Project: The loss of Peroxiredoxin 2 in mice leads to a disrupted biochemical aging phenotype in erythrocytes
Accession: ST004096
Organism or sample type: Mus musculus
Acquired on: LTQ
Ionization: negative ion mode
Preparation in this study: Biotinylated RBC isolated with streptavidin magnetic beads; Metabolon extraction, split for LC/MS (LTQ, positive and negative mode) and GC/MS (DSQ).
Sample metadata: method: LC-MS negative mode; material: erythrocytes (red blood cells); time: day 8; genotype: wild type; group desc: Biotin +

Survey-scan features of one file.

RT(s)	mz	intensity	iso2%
317	271.4	1.8e4	-
317	328.0	1.8e4	-
317	280.3	1.7e4	-
317	458.4	1.6e4	-
318	277.2	2.3e5	-
318	338.8	2.3e5	-
318	310.4	8.2e4	-
318	471.0	2.1e4	-
318	299.3	1.2e5	-
318	338.2	5.3e4	-
318	275.2	2.4e4	-
318	267.2	2.1e4	-
319	359.2	7.1e4	-
319	399.1	6.4e4	17
319	115.2	2.5e4	-
319	330.6	2.4e4	-
319	385.2	3.4e5	-
319	409.4	7.4e4	16
319	383.1	4.3e4	-
319	388.6	2.3e4	-
319	456.3	2.0e4	-
319	412.8	1.6e4	-
319	311.3	2.3e5	-
319	372.8	7.6e4	-
319	324.4	5.2e4	-
319	372.2	2.1e4	-
319	374.9	2.1e4	-
320	513.1	2.0e4	-
320	253.5	4.1e6	-
320	509.3	3.9e5	-
320	508.3	2.6e5	-
320	300.2	2.0e5	-
320	507.6	1.5e5	-
320	421.3	9.9e4	24
320	239.3	4.9e4	-
320	313.3	4.3e4	-
320	321.4	3.7e4	-
320	505.9	2.5e4	-
320	151.2	2.1e4	-
320	467.2	1.8e4	-
320	424.4	1.6e4	-
320	127.2	1.5e4	-
321	254.4	1.2e7	2
321	252.6	9.1e5	-
321	251.5	1.8e5	-
321	507.4	9.1e4	-
321	468.1	6.0e4	-
321	482.1	4.6e4	-
321	506.4	4.5e4	-
321	250.5	4.0e4	-
321	352.3	3.7e4	-
321	298.3	3.3e4	-
321	355.2	2.1e4	-
321	320.6	1.8e4	-
321	314.4	1.8e4	-
321	505.2	1.8e4	-
321	227.3	1.7e6	2
321	291.3	1.7e5	-
321	352.9	1.3e5	-
321	272.9	3.7e4	-
321	480.5	1.5e4	-
322	653.4	2.7e4	-
322	497.3	2.0e4	-
322	277.2	1.9e5	-
322	516.8	1.9e4	-
322	301.3	2.3e5	-
322	386.9	7.3e4	-
322	248.3	2.0e4	-
323	325.2	2.8e5	-
323	293.2	3.8e4	-
323	656.5	1.9e4	-
323	544.2	6.2e4	12
323	568.3	1.6e4	-
323	453.4	1.7e4	-
323	520.4	1.6e4	-
324	253.3	5.1e5	-
324	489.4	3.3e4	-
324	398.6	2.1e4	-
324	353.3	1.8e4	-
324	305.3	1.2e5	11
324	366.8	7.2e4	12
324	270.4	4.8e4	-
324	271.3	4.1e4	-
324	636.7	1.7e4	-
324	429.3	1.7e4	-
324	653.4	4.2e4	-
325	241.3	7.2e5	-
325	830.4	2.9e5	-
325	327.3	1.1e5	-
325	287.1	1.9e4	-
325	481.3	4.0e5	8
325	343.2	4.8e4	-
325	348.6	3.0e4	-
325	599.2	2.6e4	-
325	499.4	1.7e4	-
326	303.3	8.2e5	-
326	279.3	7.5e5	-
326	339.2	1.9e5	10
326	400.6	4.0e4	-
326	394.3	3.7e4	-
326	349.4	2.5e4	-
326	439.2	3.0e4	-
326	315.2	1.8e4	-
326	440.3	1.5e4	-
326	832.5	8.7e4	-
327	328.9	3.3e4	-
327	471.3	3.0e4	-
327	333.4	2.7e4	-
327	346.4	8.7e4	-
327	267.3	8.6e4	-
327	329.3	4.5e4	-
327	808.0	2.5e4	-
328	288.8	4.3e4	-
328	286.5	8.2e5	-
328	489.3	2.4e5	12
328	285.6	2.3e5	-
328	222.2	1.6e4	-
328	221.2	5.3e4	-
328	284.4	5.2e4	-
328	229.2	3.2e4	-
328	183.2	2.2e4	-
328	367.3	1.6e4	-
329	305.3	7.8e4	-
329	300.3	4.7e4	-
329	509.4	3.1e4	-
329	381.3	2.8e4	-
329	402.5	2.0e4	-
329	378.3	2.0e4	-
329	355.2	1.7e4	-
329	600.9	1.5e4	-
329	764.5	1.5e4	-
329	255.3	9.1e6	2
329	473.4	1.2e6	7
329	510.9	3.5e5	-
329	534.7	1.9e5	5
329	301.0	1.8e5	-
329	510.3	1.4e5	-
329	513.1	2.9e4	-
329	371.1	1.9e4	-
329	330.4	1.9e4	-
329	820.3	1.8e4	-
329	468.8	1.7e4	-
329	533.9	6.7e4	-
329	300.6	2.6e4	-
330	232.2	1.2e5	6
330	559.5	4.4e4	-
330	447.5	2.8e4	-
330	519.5	1.8e4	-
330	422.8	1.5e4	-
331	281.3	1.5e6	-
331	327.1	4.0e4	-
331	243.3	2.7e4	-
331	423.4	1.8e4	-
331	562.6	1.8e4	-
331	326.3	1.7e4	-
331	297.3	5.3e4	-
331	380.3	2.3e4	-
332	269.3	3.4e5	-
332	331.3	2.2e5	-
332	351.3	1.7e5	-
332	359.3	4.3e4	-
332	246.3	4.5e4	-
332	404.4	3.0e4	-
332	326.9	2.1e4	-
332	348.3	1.7e4	-
332	302.5	4.0e5	2
332	301.5	9.7e4	-
332	459.4	1.6e4	-
333	446.4	6.4e4	-
333	649.7	2.1e4	-
333	248.2	1.1e5	-
333	307.3	2.8e4	-
333	347.4	2.7e4	-
333	620.6	1.7e4	-
333	427.1	1.6e4	-
334	403.4	8.7e4	-
334	834.0	7.8e4	-
334	517.5	4.5e4	-
334	372.5	2.1e4	-
334	406.5	2.3e4	-
334	295.3	2.2e4	-
334	205.2	4.5e5	3
334	106.6	8.0e4	-
334	794.2	4.4e4	-
334	887.2	1.6e4	-
335	808.2	8.3e4	-
335	500.3	4.7e4	-
335	339.3	3.8e4	-
335	314.5	2.5e4	-
335	524.4	2.2e4	-
335	357.1	1.9e4	-
336	646.6	2.3e4	-
336	835.1	4.4e4	-
336	394.3	2.0e4	-
336	764.5	5.1e4	-
336	198.1	3.7e4	-
336	430.1	1.9e4	-
336	842.3	1.9e4	-
336	659.6	1.9e4	-
336	886.3	1.7e4	-
336	168.2	1.6e4	-
336	525.4	1.6e4	-
336	354.6	1.6e4	-
336	746.3	1.5e4	-
337	318.6	2.7e7	3
337	637.5	6.1e6	6
337	364.3	6.9e5	4
337	363.3	2.5e5	-
337	634.8	1.3e5	-
337	806.4	8.0e4	-
337	416.3	5.2e4	-
337	663.9	4.6e4	22
337	402.3	3.5e4	-
337	415.2	2.5e4	-
337	650.7	2.4e4	-
337	482.4	2.3e4	-
337	722.4	1.9e4	-
337	228.4	1.8e4	-
337	413.2	1.8e4	-
337	766.5	1.7e4	-
337	504.2	1.5e4	-
337	317.8	8.5e6	-
337	316.7	1.1e6	-
337	315.6	1.0e5	-
337	500.3	7.6e4	-
337	532.0	7.4e4	-
337	379.4	4.1e4	-
337	377.6	3.5e4	-
337	786.2	3.2e4	-
337	664.3	3.0e4	-
337	378.5	2.7e4	-
337	483.5	2.1e4	-
337	301.3	2.0e4	-
337	443.2	1.8e4	-
337	147.1	1.7e4	-
337	410.5	1.6e4	-
337	503.3	1.6e4	-
337	312.4	1.5e4	-
338	636.5	1.5e6	-
338	635.7	6.1e5	-
338	738.5	5.8e4	-
338	431.0	2.5e4	-
338	392.4	1.8e4	-
338	723.3	1.6e4	-
338	835.8	2.5e4	-
338	665.4	2.1e4	-
338	763.5	1.8e4	-
338	810.0	1.5e4	-
338	602.2	2.2e5	6
338	476.4	2.4e4	-
338	469.0	2.3e4	-
338	407.5	1.5e4	-
338	858.3	1.5e4	-
339	283.3	6.8e6	2
339	566.9	3.5e5	-
339	328.9	1.4e5	-
339	496.4	1.8e4	-
339	818.5	1.8e4	-
339	885.3	1.8e4	-
339	367.3	1.8e4	-
339	857.5	1.5e4	-
339	172.4	3.5e4	-
339	447.5	2.8e4	-
339	876.6	2.4e4	-
339	417.2	1.8e4	-
339	148.2	1.7e4	-
339	407.3	1.6e4	-
340	820.2	2.6e4	-
340	200.2	1.9e4	-
340	222.2	1.5e4	-
340	331.3	1.8e5	-
340	269.3	2.9e4	-
340	662.8	2.2e4	-
340	834.5	5.5e4	-
340	311.4	3.0e4	-
340	786.5	2.9e4	-
340	856.3	1.9e4	-
340	793.7	1.8e4	-
340	506.3	1.5e4	-
341	548.2	1.8e4	-
341	325.3	1.7e4	-
341	808.1	8.4e4	-
341	882.0	2.4e4	-
341	405.4	2.2e4	-
341	309.4	1.7e4	-
342	453.3	4.1e4	13
342	514.0	2.8e4	-
342	379.4	1.8e4	-
342	528.0	3.1e4	-
342	528.5	2.7e4	-
342	788.5	2.2e4	-
342	497.8	2.1e4	-
342	417.3	1.6e4	-
343	620.6	2.0e4	-
343	838.4	1.6e4	-
344	219.3	1.3e5	-
344	334.6	3.3e4	-
344	332.4	5.7e4	-
344	333.4	3.0e4	-
344	355.1	2.6e4	-
344	478.3	2.1e4	-
344	789.5	3.4e4	-
345	885.4	1.6e4	-
345	559.5	4.7e4	-
346	536.6	2.5e4	-
346	884.4	1.7e4	-
346	763.0	4.0e4	-
346	245.3	3.0e4	-
347	403.4	8.2e4	-
347	777.1	6.5e4	16
347	443.3	2.3e4	-
347	845.3	1.6e4	-
347	775.7	1.6e4	-
347	329.2	2.0e4	-
348	106.3	4.2e4	-
348	406.5	2.3e4	-
348	861.3	1.8e4	-
348	187.2	1.5e4	-
348	149.2	2.2e4	-
348	478.3	3.8e4	-
349	112.1	2.3e5	3
349	711.0	1.6e5	-
349	716.5	1.8e4	-
349	773.7	1.8e4	-
349	696.9	5.0e4	-
349	710.3	3.1e4	-
349	791.6	1.7e4	-
350	764.2	2.1e4	-
350	774.8	2.2e4	-
350	282.4	1.8e4	-
350	594.0	2.5e4	-
351	580.1	1.8e4	-
351	350.7	8.0e4	-
351	874.6	5.5e4	-
351	349.7	2.5e4	-
352	106.7	8.7e4	-
352	560.6	2.4e4	-
352	459.5	1.8e4	-
352	173.1	7.6e4	-
352	885.2	3.3e4	-
352	887.1	2.4e4	-
352	845.3	2.0e4	-
353	860.1	2.1e4	-
353	373.1	1.6e4	-
353	847.6	1.6e4	-
354	887.8	2.1e4	-
354	311.4	1.1e5	-
354	259.0	1.8e4	-
354	790.6	2.6e4	-
354	398.7	1.6e4	-
355	107.0	5.4e4	-
355	836.4	1.9e4	-
355	828.4	1.8e4	-
355	829.4	1.6e4	-
355	397.4	1.6e4	-
356	856.4	6.6e4	-
356	124.1	6.4e4	-
356	473.9	3.4e4	-
356	760.6	3.1e4	-
357	885.6	8.5e4	-
357	873.6	7.5e4	-
357	859.3	2.8e4	-
357	887.6	3.7e4	-
358	367.4	2.5e4	-
358	106.2	3.5e4	-
358	373.4	1.7e4	-
358	881.1	1.6e4	-
359	445.4	1.5e5	-
359	858.3	3.2e4	-
359	328.9	1.8e4	-
359	353.2	1.6e4	-
359	183.2	2.6e4	-
360	339.3	3.8e4	-
360	870.2	2.4e4	-
360	480.3	1.3e5	10
360	346.4	8.7e4	-
360	541.7	2.8e4	-
360	569.9	2.7e4	-
360	555.9	2.2e4	-
360	719.6	1.6e4	-
361	329.3	1.7e4	-
362	506.5	1.5e4	-
362	858.1	4.9e4	-
362	844.2	2.5e4	-
362	330.7	1.9e4	-
362	763.5	1.8e4	-
363	184.1	4.4e4	-
363	885.1	4.0e4	-
363	861.3	2.3e4	-
363	880.0	2.3e4	-
363	179.1	2.0e4	-
363	134.2	1.6e4	-
363	806.3	1.5e4	-
363	345.4	3.1e5	-
363	135.1	2.7e4	-
363	278.2	1.7e4	-
364	518.5	2.5e4	-
365	517.5	4.5e4	-
365	347.4	2.9e4	-
365	137.1	2.1e4	-
